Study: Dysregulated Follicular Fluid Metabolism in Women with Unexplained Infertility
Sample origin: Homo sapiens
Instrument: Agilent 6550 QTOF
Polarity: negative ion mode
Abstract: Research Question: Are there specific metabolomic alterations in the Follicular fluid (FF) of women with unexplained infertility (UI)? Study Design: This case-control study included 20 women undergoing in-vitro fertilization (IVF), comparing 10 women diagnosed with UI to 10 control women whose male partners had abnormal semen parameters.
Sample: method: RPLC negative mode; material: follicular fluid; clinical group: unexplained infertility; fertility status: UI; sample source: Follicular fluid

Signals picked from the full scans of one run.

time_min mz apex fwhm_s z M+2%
7.48 176.993 1.4e3 143 - -
7.48 196.986 1.2e3 43 - -
7.48 815.463 1.0e3 30 - -
7.54 368.987 4.4e3 146 - -
7.54 816.461 2.7e3 27 1 -
7.54 549.008 2.6e3 61 - -
7.54 604.245 2.6e3 34 - -
7.54 479.329 2.3e3 50 - -
7.54 272.991 2.2e3 183 - -
7.54 306.987 2.2e3 156 - -
7.54 818.474 2.1e3 38 1 -
7.54 606.243 1.8e3 34 - -
7.54 230.877 1.6e3 132 - -
7.54 315.190 1.5e3 109 - -
7.54 144.989 1.2e3 66 - -
7.54 168.986 1.1e3 79 - -
7.63 417.291 4.6e3 37 - -
7.63 390.987 3.6e3 136 - -
7.63 342.983 3.5e3 194 - -
7.63 539.230 3.2e3 37 - -
7.63 290.984 3.1e3 113 - -
7.63 399.282 2.9e3 37 - -
7.63 329.205 2.9e3 26 - -
7.63 318.988 2.6e3 49 - -
7.63 294.975 1.9e3 41 - -
7.63 589.291 1.5e3 27 - -
7.63 182.983 1.5e3 158 - -
7.63 591.305 1.3e3 22 - -
7.63 393.169 1.1e3 26 - -
7.69 429.255 4.7e3 48 1 -
7.69 360.987 3.9e3 139 - -
7.69 484.992 3.8e3 133 - -
7.69 394.990 3.6e3 146 - -
7.69 328.983 3.3e3 146 - -
7.69 352.985 3.1e3 126 - -
7.69 408.990 3.1e3 103 - -
7.69 479.001 3.0e3 40 - -
7.69 388.989 2.9e3 185 - -
7.69 350.990 2.8e3 225 - -
7.69 243.190 2.8e3 53 - -
7.69 186.870 2.2e3 231 - -
7.69 258.989 2.1e3 87 - -
7.69 465.160 2.0e3 49 - -
7.69 291.190 1.9e3 31 - -
7.69 475.296 1.8e3 40 - -
7.69 457.249 1.8e3 28 - -
7.69 541.230 1.5e3 18 - -
7.69 653.019 1.3e3 18 - -
7.69 241.004 1.3e3 36 - -
7.78 361.231 5.1e3 37 1 -
7.78 400.991 4.8e3 121 - -
7.78 229.876 4.2e3 139 - -
7.78 366.984 3.5e3 121 - -
7.78 231.873 2.7e3 113 - -
7.78 339.245 2.6e3 28 - -
7.78 230.982 2.4e3 82 - -
7.78 244.980 2.1e3 143 - -
7.78 627.364 1.8e3 23 - -
7.78 230.999 1.7e3 48 - -
7.78 166.920 9.9e2 103 - -
7.84 315.247 6.0e3 37 - -
7.84 445.285 5.8e3 38 - -
7.84 406.988 4.0e3 121 - -
7.84 354.984 4.0e3 117 - -
7.84 414.990 3.6e3 144 - -
7.84 424.237 3.3e3 59 - -
7.84 495.002 3.2e3 69 - -
7.84 568.271 3.0e3 33 - -
7.84 413.261 2.8e3 44 - -
7.84 277.138 2.5e3 56 - -
7.84 326.984 2.4e3 92 - -
7.84 455.143 2.2e3 28 - -
7.84 162.995 1.8e3 192 - -
7.84 283.258 1.5e3 160 - -
7.94 380.987 4.7e3 114 - -
7.94 453.141 3.8e3 41 - -
7.94 322.990 3.6e3 310 - -
7.94 340.987 3.6e3 175 - -
7.94 519.005 3.4e3 74 - -
7.94 426.988 3.3e3 121 - -
7.94 499.276 2.9e3 28 - -
7.94 228.880 2.1e3 125 - -
7.94 309.200 1.8e3 87 - -
7.94 250.990 1.7e3 19 - -
7.94 172.835 1.6e3 37 - -
7.94 250.140 1.5e3 33 - -
7.94 544.270 1.4e3 28 - -
8.01 363.245 4.2e3 34 - -
8.01 378.983 3.9e3 59 - -
8.01 296.991 2.6e3 149 - -
8.01 477.313 2.5e3 28 - -
8.09 427.255 6.0e3 30 - -
8.09 249.145 5.9e3 43 - -
8.09 269.206 5.8e3 64 - -
8.09 227.196 5.8e3 33 - -
8.09 834.447 5.4e3 30 1 -
8.09 432.992 4.0e3 124 - -
8.09 440.992 4.0e3 163 - -
8.09 402.989 3.0e3 158 - -
8.09 306.989 2.3e3 39 - -
